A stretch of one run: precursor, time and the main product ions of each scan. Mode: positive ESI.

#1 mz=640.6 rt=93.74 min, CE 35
m/z (Th): 623.4 622.3 621.4 612.5 609.3 595.5 594.6 591.3 588.3 564.3 532.1 518.3 441.5 408.1 407.2 405.0 390.3 389.3 388.4 387.6 372.2 371.3 356.0 340.6 335.3 334.4 333.3 308.0 305.4 283.2 275.2 274.5 252.1 227.3 222.9 195.1
intensity: 35 100 27 36 9 6 9 16 7 7 6 7 8 21 11 7 88 24 11 8 7 22 8 7 32 17 37 6 11 13 6 7 7 6 11 6

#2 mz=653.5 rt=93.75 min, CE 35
m/z (Th): 636.7 635.4 595.2 471.4 439.3 407.2 403.3 401.4 389.3 387.3 383.4
intensity: 5 100 5 5 4 6 9 5 7 5 8

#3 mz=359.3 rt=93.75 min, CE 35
m/z (Th): 341.2 265.2 251.3
intensity: 100 20 30

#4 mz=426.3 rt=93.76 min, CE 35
m/z (Th): 411.6 408.3 407.5 406.7 398.1 391.3 390.4 385.7 384.9 381.3 380.2 378.2 377.0 254.1 245.3 242.2 217.9 200.9 196.9 175.1 171.2 166.9 149.1
intensity: 5 100 20 7 6 10 11 4 5 11 12 4 9 5 5 7 4 4 7 4 4 5 5

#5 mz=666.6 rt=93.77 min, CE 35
m/z (Th): 652.7 649.1 648.2 635.0 631.1 625.5 619.2 617.1 608.6 606.2 602.8 592.3 578.5 568.7 554.9 546.6 530.8 462.1 427.2 407.2 404.5 401.3 399.5 382.5 353.2 350.5 335.2 329.3 312.8 311.3 309.2 299.3 286.4 281.1 280.5 195.1
intensity: 19 53 100 52 33 49 12 29 26 16 15 15 21 18 20 25 13 30 21 11 17 25 30 15 68 13 22 20 16 38 48 12 16 17 14 10

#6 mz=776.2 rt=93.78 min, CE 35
m/z (Th): 759.4 758.3 757.2 740.5 739.6 729.7 673.2 641.6 518.8 503.0 445.1 444.2 429.0 414.9 370.9 355.0 351.0 341.0 325.0 298.6 281.1 267.0 265.0 254.8 250.9 248.9
intensity: 12 4 15 100 28 6 6 4 11 57 16 7 33 10 22 26 4 23 11 4 36 17 4 7 10 7

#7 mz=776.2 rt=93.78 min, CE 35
m/z (Th): 759.9 759.2 742.5 731.2 718.5 561.5 547.5 520.1 509.2 504.8 503.8 502.5 501.2 447.0 445.8 444.8 431.0 430.2 429.4 388.5 373.1 372.4 370.9 343.1 341.0 297.1 283.0 282.1 281.1 272.9 269.0 266.9 264.8 257.0 241.0 225.0
intensity: 10 23 100 19 15 11 16 23 9 73 26 40 12 33 13 20 94 14 27 11 22 34 54 30 23 12 47 17 81 9 28 22 18 23 9 10

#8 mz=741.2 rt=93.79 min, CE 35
m/z (Th): 724.1 723.0 722.1 709.4 705.2 704.6 699.4 698.2 696.9 695.6 695.0 691.6 689.4 677.1 675.9 655.5 653.2 651.4 630.9 587.1 575.2 552.4 538.3 535.0 532.1 530.0 525.0 517.3 505.5 491.5 435.2 418.7 323.0 297.3 295.2 262.3
intensity: 69 100 80 15 34 31 17 16 19 30 39 26 30 14 17 21 23 33 24 20 14 21 50 21 38 44 23 31 16 16 27 17 35 15 18 18

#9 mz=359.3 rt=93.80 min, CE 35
m/z (Th): 341.2 323.3 265.3 251.1 247.2
intensity: 100 4 9 24 9

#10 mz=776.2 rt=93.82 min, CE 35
m/z (Th): 776.6 757.1 744.6 743.8 742.3 740.7 739.9 721.8 660.4 657.5 621.3 518.9 503.0 487.2 444.7 429.0 371.1 355.0 341.1 336.2 298.8 297.0 281.1 271.0 266.9 251.0 249.0
intensity: 4 6 4 4 5 100 42 6 7 5 5 11 44 5 19 30 15 29 17 4 10 7 70 11 7 11 8

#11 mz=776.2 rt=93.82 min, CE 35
m/z (Th): 776.6 759.1 758.3 741.5 732.7 725.7 692.2 672.6 657.2 503.9 503.1 445.9 445.0 441.2 432.7 430.1 429.1 371.3 355.9 355.0 342.1 341.0 325.0 282.0 281.1 267.0 251.0
intensity: 9 9 7 100 7 6 5 4 4 9 9 20 11 6 4 24 12 7 6 13 6 13 5 13 36 5 6

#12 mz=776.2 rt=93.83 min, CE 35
m/z (Th): 767.8 761.5 760.4 759.2 744.6 742.5 733.6 719.5 691.5 673.3 602.3 570.4 509.5 504.7 504.1 503.2 502.5 480.4 447.1 446.3 431.1 401.2 373.1 372.5 356.1 354.9 343.1 341.2 283.0 281.1 273.0 269.0 267.4 265.2 257.0 251.0
intensity: 7 8 19 16 7 100 17 18 7 7 9 7 10 27 11 21 8 7 21 9 28 8 27 7 8 12 10 22 12 40 8 13 13 8 11 8

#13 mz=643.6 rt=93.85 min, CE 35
m/z (Th): 643.5 626.4 625.4 608.3 597.2 594.5 455.4 391.3 371.5 336.4 335.4 309.3 308.3 253.0
intensity: 12 10 14 4 6 6 5 6 4 33 100 6 6 4

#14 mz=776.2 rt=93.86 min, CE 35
m/z (Th): 759.3 758.5 741.8 740.9 727.4 725.7 717.5 702.6 671.2 636.6 595.3 523.6 518.9 504.0 503.3 502.4 446.0 445.0 430.0 429.0 413.2 372.1 371.1 356.2 354.9 342.0 335.4 296.8 284.7 282.0 281.1 268.0 267.1 266.0 264.7 249.1
intensity: 34 21 100 57 15 9 20 8 7 8 10 10 17 49 23 24 15 7 10 33 7 32 8 16 7 9 6 10 7 42 32 7 7 7 7 17

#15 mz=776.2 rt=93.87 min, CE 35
m/z (Th): 776.1 762.4 760.2 759.2 746.6 742.6 741.6 660.5 656.2 622.3 619.6 559.6 521.0 518.3 505.0 503.8 502.8 447.1 446.3 431.0 430.2 429.5 388.8 373.1 372.5 357.0 355.1 343.1 327.0 325.9 283.1 282.2 281.2 272.9 266.8 244.9
intensity: 12 10 19 22 7 100 8 7 8 9 13 7 8 8 35 15 24 22 21 8 26 10 8 11 12 19 10 9 19 11 43 19 82 12 11 7

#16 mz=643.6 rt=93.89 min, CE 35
m/z (Th): 643.5 626.2 625.4 608.2 607.2 597.8 576.4 511.2 477.1 464.3 404.3 337.7 336.5 335.4 283.2 221.1
intensity: 10 7 6 14 9 5 6 5 4 7 6 7 21 100 4 5

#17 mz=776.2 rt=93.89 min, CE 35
m/z (Th): 759.7 758.9 753.4 741.5 740.3 730.8 717.8 594.5 587.6 518.9 504.0 503.0 497.0 491.4 473.5 452.9 445.9 430.0 429.0 388.4 371.7 358.5 356.1 355.1 353.3 341.0 299.0 296.9 282.0 281.1 271.6 267.1 265.4 257.1 251.9 237.0
intensity: 6 73 10 100 27 38 7 9 9 8 39 11 7 15 10 7 30 24 44 11 15 12 15 20 9 10 6 16 31 85 7 15 11 22 12 7

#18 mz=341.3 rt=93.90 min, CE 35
m/z (Th): 323.3 305.2 247.3 173.0 135.0 120.9
intensity: 100 9 6 9 5 5

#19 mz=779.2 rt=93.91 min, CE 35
m/z (Th): 779.5 760.8 760.0 744.9 743.6 742.5 741.0 727.2 721.1 712.0 678.1 673.4 649.0 623.3 565.0 560.9 521.9 519.0 505.9 504.6 447.2 431.0 408.3 372.4 370.9 363.2 361.1 356.9 355.2 342.8 341.5 284.2 282.1 281.1 274.8 269.0
intensity: 25 13 19 11 100 26 11 11 11 42 13 33 14 13 14 12 13 29 19 20 26 11 19 27 16 13 14 11 20 22 14 17 16 33 26 11

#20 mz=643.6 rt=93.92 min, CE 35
m/z (Th): 626.1 625.3 601.8 598.0 589.7 585.7 446.2 336.5 335.4 309.3 308.4 257.2
intensity: 15 20 8 8 5 6 8 39 100 6 17 5

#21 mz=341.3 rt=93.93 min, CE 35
m/z (Th): 323.2 305.2 299.3 247.2 173.0 169.0 135.0 121.0
intensity: 100 7 5 7 9 5 5 5

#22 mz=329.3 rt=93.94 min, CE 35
m/z (Th): 311.1 297.2 282.9 251.1 215.1
intensity: 100 5 6 5 5

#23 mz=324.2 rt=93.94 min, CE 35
m/z (Th): 268.2
intensity: 100

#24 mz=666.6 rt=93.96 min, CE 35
m/z (Th): 651.9 650.3 649.4 639.1 637.3 635.4 631.4 622.2 621.3 618.7 614.3 607.4 600.3 599.7 576.1 563.3 523.4 463.3 459.4 457.1 435.2 434.3 417.3 415.7 411.3 403.3 378.7 377.4 351.5 335.4 329.4 321.2 314.7 311.3 279.3 268.9
intensity: 8 10 100 19 9 13 13 6 28 21 11 9 8 12 9 18 10 11 7 11 14 7 17 16 9 8 11 16 10 7 9 10 6 24 33 9

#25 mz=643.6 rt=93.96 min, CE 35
m/z (Th): 632.8 626.8 626.1 621.3 616.0 613.4 608.8 604.9 602.9 598.8 598.0 595.0 591.5 586.3 584.4 577.4 531.5 523.2 514.2 512.5 495.9 468.7 449.7 429.4 424.6 389.3 359.2 355.0 337.4 336.4 335.6 281.5 271.1 270.2 248.9 228.0
intensity: 20 60 89 29 12 16 26 15 16 12 29 31 13 14 15 19 26 14 13 18 16 22 12 16 14 18 18 21 100 81 99 16 18 16 14 12

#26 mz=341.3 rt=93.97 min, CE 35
m/z (Th): 323.2 305.2 247.3 173.0 159.0 142.9 135.1 120.9
intensity: 100 8 5 7 4 4 5 4

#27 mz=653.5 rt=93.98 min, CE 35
m/z (Th): 635.6 635.0 624.7 599.4 439.6 403.1 401.0 389.3 383.3
intensity: 100 19 5 7 5 4 6 7 12

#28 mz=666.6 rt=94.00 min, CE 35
m/z (Th): 652.0 650.3 649.3 639.2 634.0 631.3 625.8 621.2 605.7 603.4 593.5 587.3 585.5 547.7 537.3 535.3 493.3 479.4 459.4 430.3 417.6 411.5 403.3 396.9 387.4 383.4 368.9 355.4 351.1 329.4 321.3 312.4 311.4 292.9 253.1 197.1
intensity: 40 31 100 16 11 22 14 32 10 11 22 13 12 9 13 16 9 12 11 10 17 23 9 11 10 11 14 9 11 13 11 17 35 24 11 8

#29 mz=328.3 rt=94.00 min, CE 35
m/z (Th): 310.1 292.2 282.1 250.4 228.1 214.0
intensity: 100 4 7 6 5 6

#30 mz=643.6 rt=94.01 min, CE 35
m/z (Th): 627.4 626.6 624.2 613.3 609.4 600.3 595.0 593.4 584.8 580.6 577.3 558.8 549.1 533.1 529.2 521.1 517.6 488.4 469.3 456.0 407.3 372.6 370.9 355.1 351.5 343.2 337.6 336.4 335.4 327.4 319.7 310.2 308.9 231.3 211.0 194.6
intensity: 60 61 8 10 38 13 13 30 10 8 8 13 13 7 11 7 7 7 30 25 9 14 8 7 15 7 23 100 100 8 9 9 12 17 7 7

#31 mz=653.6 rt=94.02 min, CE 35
m/z (Th): 636.3 635.5 471.2 389.3 387.2 383.1
intensity: 6 100 4 7 6 8

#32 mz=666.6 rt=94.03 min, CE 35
m/z (Th): 650.5 649.5 639.7 631.3 626.1 623.9 623.1 621.4 620.7 618.2 611.5 606.8 597.4 593.6 556.4 551.1 536.6 479.3 467.4 461.4 457.4 445.1 429.0 423.3 417.3 405.2 397.2 393.2 389.5 375.1 373.0 325.4 311.4 300.5 268.3 195.1
intensity: 13 100 10 8 27 9 6 17 9 7 7 8 6 9 6 10 6 11 9 10 7 6 6 13 12 6 8 9 7 18 7 8 20 10 8 6

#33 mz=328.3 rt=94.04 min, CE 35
m/z (Th): 310.2 282.2 250.1 228.2 214.1
intensity: 100 7 7 6 4

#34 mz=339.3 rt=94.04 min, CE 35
m/z (Th): 322.3 321.2 304.4 303.8 283.1 269.3 255.3 227.2 185.1 149.1
intensity: 100 28 56 28 28 5 6 5 4 6

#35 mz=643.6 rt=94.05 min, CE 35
m/z (Th): 627.4 626.8 624.4 613.0 609.2 602.9 601.9 599.3 598.0 594.9 590.4 584.2 580.4 569.1 557.2 544.3 542.7 489.4 464.4 449.3 416.5 415.2 411.3 406.8 379.4 373.1 363.7 353.3 337.2 336.3 335.4 327.2 325.1 309.4 308.3 294.5
intensity: 38 39 12 7 24 13 7 21 9 23 7 18 16 11 7 13 8 12 8 9 12 10 20 8 10 23 12 8 35 100 89 11 9 19 30 10

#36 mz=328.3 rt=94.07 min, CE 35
m/z (Th): 310.2 282.1 250.2 214.1
intensity: 100 7 5 6

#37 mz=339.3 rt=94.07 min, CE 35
m/z (Th): 322.3 321.2 304.2 303.2 283.1 269.2 255.2 241.1 227.3 199.2 163.1 149.1
intensity: 100 31 83 12 31 5 5 6 6 4 4 5

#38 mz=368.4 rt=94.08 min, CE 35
m/z (Th): 368.5 352.5 351.3 350.3 340.3 332.3 327.2 324.3 322.2 310.1 282.2 280.0 250.2 239.0
intensity: 64 5 29 100 5 15 5 4 10 6 7 12 5 5

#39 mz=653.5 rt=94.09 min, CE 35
m/z (Th): 636.8 635.6 617.4 443.3 401.1 389.3 383.3 323.2
intensity: 4 100 5 4 13 7 4 5

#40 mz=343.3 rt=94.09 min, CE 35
m/z (Th): 325.1 307.2
intensity: 100 6

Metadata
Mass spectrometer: LTQ-FT (Thermo Fisher Scientific)
Sample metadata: blank injection
Data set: LC-MS analysis of 15 vegetables and fruits
Accession: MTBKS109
